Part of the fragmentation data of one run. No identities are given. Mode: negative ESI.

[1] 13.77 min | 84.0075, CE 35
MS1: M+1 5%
53.4913 = 74.4
62.0935 = 100.0

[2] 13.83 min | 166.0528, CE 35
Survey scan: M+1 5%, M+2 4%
56.9942 = 0.9
60.9916 = 2.2
68.9942 = 12.6
79.9557 = 34.3
80.9636 = 2.5
122.0312 = 1.2
122.9659 = 8.1
136.0509 = 0.7
140.9765 = 4.1
166.0527 = 100.0

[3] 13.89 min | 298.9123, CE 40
73.0421 = 2.8
78.9574 = 27.6
93.9005 = 3.0
107.1143 = 3.3
214.9124 = 48.2
223.2365 = 4.1
232.9235 = 14.3
280.9019 = 100.0
298.9129 = 9.4

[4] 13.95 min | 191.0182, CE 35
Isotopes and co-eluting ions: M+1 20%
57.0331 = 3.8
85.0279 = 30.6
86.0311 = 2.3
87.0071 = 46.9
88.0105 = 2.7
110.9767 = 1.7
111.0071 = 100.0
112.0105 = 9.9
129.0177 = 6.5
173.0076 = 1.4
191.0181 = 7.3

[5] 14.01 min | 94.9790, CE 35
76.9684 = 100.0
94.9789 = 62.6

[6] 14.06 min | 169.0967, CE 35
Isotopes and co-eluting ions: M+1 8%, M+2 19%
71.0124 = 6.3
78.9572 = 9.4
95.1279 = 6.6
121.1269 = 8.4
125.0950 = 13.1
142.1221 = 11.5
169.0969 = 100.0

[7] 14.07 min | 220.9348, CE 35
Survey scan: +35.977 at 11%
65.9809 = 5.3
78.9578 = 19.6
91.0278 = 5.7
93.0333 = 8.0
137.0228 = 15.7
154.9457 = 10.8
154.9583 = 12.7
220.9344 = 100.0

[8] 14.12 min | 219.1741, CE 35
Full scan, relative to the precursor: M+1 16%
78.9574 = 1.3
219.1741 = 100.0

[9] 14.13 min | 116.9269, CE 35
59.0123 = 1.8
60.9916 = 32.5
71.0487 = 1.6
72.9681 = 10.4
73.0278 = 11.6
99.9240 = 15.3
116.9269 = 100.0

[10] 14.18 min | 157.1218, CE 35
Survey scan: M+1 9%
66.0885 = 3.1
78.9575 = 8.9
113.0592 = 7.9
134.9710 = 9.5
157.1219 = 100.0

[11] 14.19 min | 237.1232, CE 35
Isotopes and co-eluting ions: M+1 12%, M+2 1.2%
61.9867 = 3.3
78.9575 = 3.4
86.0124 = 2.3
166.0529 = 16.9
193.1332 = 14.9
200.8987 = 3.2
211.1180 = 2.2
218.9099 = 8.1
237.1232 = 100.0

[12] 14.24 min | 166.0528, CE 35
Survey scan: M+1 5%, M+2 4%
56.9941 = 0.7
60.9915 = 2.4
68.9942 = 11.4
79.9348 = 0.5
79.9557 = 34.9
80.9636 = 2.7
122.0310 = 1.0
122.9659 = 7.0
136.0512 = 0.5
140.9764 = 4.6
166.0527 = 100.0

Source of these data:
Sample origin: Mus musculus
Mass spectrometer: Thermo Q Exactive Orbitrap
Study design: Atlas of mouse fetal tissue metabolism from mid to late gestation in normal and diabetic (Akita) pregnancy, using 13C-glucose infusion of dams. Fetal brain and heart and maternal serum were compared across embryonic days and maternal genotype.
Material: maternal serum
Genotype: wild type dam
Treatment: 13C-glucose infusion of dam for 3 hours
Health: normal pregnancy (euglycemic)
Time: embryonic day 18
Title: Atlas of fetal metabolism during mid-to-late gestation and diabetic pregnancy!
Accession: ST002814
